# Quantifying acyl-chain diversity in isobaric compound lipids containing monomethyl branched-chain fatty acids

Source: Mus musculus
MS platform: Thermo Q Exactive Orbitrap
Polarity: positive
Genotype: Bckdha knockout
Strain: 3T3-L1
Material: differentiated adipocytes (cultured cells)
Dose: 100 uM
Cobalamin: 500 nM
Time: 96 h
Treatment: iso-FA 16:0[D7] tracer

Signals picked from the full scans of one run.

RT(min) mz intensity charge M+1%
27.66 803.7818 3.9e5 - -
27.66 1002.9422 3.7e5 1 92
27.66 732.5526 3.3e5 - -
27.67 937.8192 1.1e6 1 67
27.69 893.8348 6.0e5 - -
27.69 988.9261 3.5e5 1 60
27.70 1016.9575 3.6e5 1 68
27.70 957.9537 3.6e5 1 68
27.70 943.9376 3.3e5 1 56
27.70 971.9694 3.3e5 1 54
27.74 794.7232 3.8e6 1 52
27.74 827.7823 3.7e6 1 55
27.74 878.8153 3.4e6 1 55
27.74 831.8122 3.2e6 1 49
27.74 855.8136 3.1e6 1 61
27.74 874.7854 2.4e6 1 66
27.74 792.7076 2.4e6 1 57
27.74 796.7378 2.0e6 1 47
27.74 834.7543 1.4e6 1 47
27.74 801.7672 1.4e6 1 55
27.74 836.7685 1.3e6 1 49
27.74 836.8425 1.3e6 1 52
27.74 904.8318 1.3e6 1 58
27.74 892.8315 1.2e6 - -
27.74 883.8449 1.0e6 - -
27.74 864.8009 1.0e6 1 55
27.74 885.8600 1.0e6 1 64
27.74 838.8575 1.0e6 - -
27.74 808.7384 9.7e5 1 50
27.74 862.7844 9.5e5 1 66
27.74 549.4880 9.5e5 1 37
27.74 803.7818 8.8e5 1 52
27.74 902.8163 8.6e5 1 78
27.74 864.8725 7.3e5 1 58
27.74 790.6918 6.3e5 - -
27.74 825.6948 6.2e5 1 43
27.74 890.8134 6.1e5 1 79
27.74 806.7236 6.0e5 1 48
27.74 732.5530 6.0e5 - -
27.74 827.7115 6.0e5 1 52
27.74 766.6913 5.8e5 - -
27.74 860.7703 5.3e5 1 50
27.74 872.7705 5.2e5 1 85
27.74 760.5850 5.1e5 - -
27.74 853.7258 5.0e5 1 59
27.74 405.2447 4.5e5 - -
27.74 844.7393 3.8e5 - -
27.74 894.8416 3.7e5 - -
27.74 870.7539 3.4e5 - -
27.74 575.5028 3.3e5 - -
27.74 768.7068 3.3e5 - -
27.74 900.8004 3.3e5 1 65
27.77 888.8381 5.5e5 1 72
27.79 912.8066 1.4e6 - -
27.79 976.9266 1.0e6 1 81
27.79 962.9106 7.4e5 1 69
27.80 935.8794 8.5e5 - -
27.80 990.9417 8.1e5 1 71
27.80 948.8941 5.2e5 1 68
27.82 911.8035 2.3e6 - -
27.82 927.7775 5.8e5 1 60
27.82 913.8102 5.7e5 1 23
27.82 551.5390 4.2e5 1 49
27.85 843.8502 3.4e5 1 54
27.93 909.8613 9.4e5 1 28
27.93 936.8944 8.3e5 1 63
27.93 922.8782 5.9e5 1 60
27.93 579.5343 4.8e5 1 41
27.95 885.7879 2.3e6 1 61
27.95 950.9105 1.3e6 1 62
27.95 964.9260 9.4e5 1 69
27.95 886.8371 7.7e5 1 62
27.95 901.7617 5.1e5 1 62
27.95 850.8227 3.7e5 1 61
27.98 852.9096 5.4e5 1 64
27.98 862.8222 8.1e5 1 59
27.98 605.5500 3.5e5 1 48
28.01 897.8970 4.6e5 1 61
28.02 820.7386 3.8e6 1 56
28.02 848.7697 3.7e6 1 64
28.02 824.7684 3.3e6 1 51
28.02 829.7977 2.2e6 1 57
28.02 857.8285 1.9e6 1 53
28.02 876.8003 1.8e6 1 65
28.02 846.7542 1.4e6 1 66
28.02 831.8122 1.4e6 1 50
28.02 878.8140 1.3e6 1 55
28.02 794.7228 1.2e6 1 60
28.02 818.7233 1.2e6 1 61
28.02 827.7821 1.1e6 1 53
28.02 855.8140 1.1e6 1 67
28.02 874.7859 9.3e5 1 65
28.02 796.7378 8.0e5 1 42
28.02 792.7071 7.1e5 1 61
28.02 836.7689 5.9e5 1 48
28.02 838.8567 5.4e5 1 37
28.02 904.8300 5.1e5 1 66
28.02 834.7538 5.0e5 1 74
28.02 862.7839 5.0e5 1 58
28.02 946.8787 4.3e5 - -
